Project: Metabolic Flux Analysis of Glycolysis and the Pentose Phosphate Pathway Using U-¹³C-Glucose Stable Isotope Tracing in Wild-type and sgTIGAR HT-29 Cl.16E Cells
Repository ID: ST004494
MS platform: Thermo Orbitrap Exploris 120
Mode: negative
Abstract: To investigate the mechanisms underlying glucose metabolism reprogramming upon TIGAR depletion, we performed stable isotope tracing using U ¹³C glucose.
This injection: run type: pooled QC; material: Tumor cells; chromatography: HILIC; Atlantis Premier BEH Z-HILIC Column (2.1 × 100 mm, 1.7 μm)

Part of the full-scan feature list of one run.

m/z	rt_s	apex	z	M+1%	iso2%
550.8131	236	2.8e4	-	-	-
630.8199	237	6.5e4	1	14	-
710.8295	237	5.7e4	-	-	-
548.8157	237	4.8e4	-	-	-
558.8842	237	3.7e4	-	-	-
572.9171	237	3.4e4	-	-	-
808.7502	237	3.4e4	-	-	-
812.7989	237	2.9e4	-	-	-
800.7356	237	2.9e4	-	-	-
810.8018	237	6.2e4	-	-	-
556.8858	238	1.1e5	-	-	-
834.8436	238	7.9e4	1	24	45
612.8524	238	3.3e4	-	-	-
736.8665	238	1.0e5	1	20	45
632.8166	238	3.2e4	-	-	-
892.8061	238	3.0e4	-	-	-
714.8210	238	2.9e4	-	-	-
916.8466	238	2.9e4	-	-	-
712.8240	239	5.4e4	-	-	-
792.8324	239	4.0e4	-	-	-
638.8892	239	9.7e4	1	21	37
474.9402	239	3.4e4	-	-	-
458.9090	240	7.3e4	-	-	-
540.9121	240	6.3e4	1	23	22
818.8697	240	5.0e4	1	22	40
614.8456	240	4.5e4	-	-	-
794.8274	240	4.3e4	-	-	-
532.8419	240	3.5e4	-	-	-
720.8926	240	6.1e4	1	23	34
694.8555	240	3.9e4	-	-	-
696.8496	240	3.4e4	-	-	-
442.9351	241	4.9e4	-	-	-
622.9153	241	5.3e4	1	16	26
447.2095	243	3.3e4	-	-	-
709.9261	243	3.2e4	1	23	34
704.9189	244	3.1e4	-	-	-
524.9382	244	2.9e4	-	-	-
654.9027	246	3.8e4	-	-	-
620.0092	246	2.9e4	-	-	-
531.9523	246	2.9e4	-	-	-
515.9779	246	2.9e4	-	-	-
676.9309	246	2.8e4	-	-	-
759.9150	246	1.9e5	-	-	-
890.9369	246	1.5e5	1	20	47
602.9995	246	1.4e5	1	14	36
906.9113	246	1.3e5	1	20	59
749.9957	246	1.3e5	1	19	40
612.9185	246	1.3e5	-	-	-
761.9121	246	9.7e4	-	-	-
765.9699	246	8.0e4	-	-	-
756.0504	246	7.9e4	1	23	35
896.9919	246	7.8e4	1	18	38
609.0542	246	6.7e4	-	-	-
912.9666	246	6.1e4	-	-	-
922.8854	246	5.2e4	-	-	-
772.0241	246	5.2e4	-	-	-
614.9157	246	5.0e4	-	-	-
919.0197	246	5.0e4	-	-	-
903.0469	246	4.7e4	-	-	-
775.8890	246	4.4e4	-	-	-
1031.9262	246	4.1e4	-	-	-
491.9331	246	3.9e4	-	-	-
618.9735	246	3.6e4	-	-	-
914.9626	246	3.6e4	-	-	-
924.8827	246	3.6e4	-	-	-
767.9672	246	3.5e4	-	-	-
762.1049	246	3.2e4	-	-	-
875.0100	246	3.2e4	-	-	-
928.9413	246	3.2e4	-	-	-
1033.9224	246	2.8e4	-	-	-
574.9628	247	2.1e5	1	16	35
846.9731	247	1.9e5	1	29	44
868.9553	247	1.5e5	1	23	48
449.9481	247	1.3e5	-	-	-
721.9589	247	1.2e5	1	18	43
824.9918	247	1.2e5	-	-	-
641.0902	247	1.2e5	-	-	-
884.9291	247	9.7e4	-	-	-
396.0052	247	9.6e4	-	-	-
699.9771	247	9.2e4	1	36	41
971.9880	247	7.6e4	-	-	-
826.9891	247	6.6e4	-	-	-
993.9685	247	6.5e4	1	31	56
936.0302	247	5.4e4	-	-	-
886.9263	247	5.2e4	-	-	-
1015.9488	247	5.2e4	1	21	45
664.0180	247	5.0e4	-	-	-
940.0881	247	5.0e4	-	-	-
831.0468	247	4.1e4	-	-	-
853.0288	247	4.0e4	1	51	55
737.9330	247	4.0e4	-	-	-
1009.9439	247	3.9e4	-	-	-
481.9771	247	3.8e4	-	-	-
451.9449	247	3.4e4	-	-	-
501.3236	247	3.1e4	-	-	-
795.0892	247	3.1e4	-	-	-
809.0178	247	2.7e5	-	-	-
749.0812	247	2.5e5	-	-	-
396.0185	247	2.2e5	-	-	-
793.0440	247	2.2e5	-	-	-
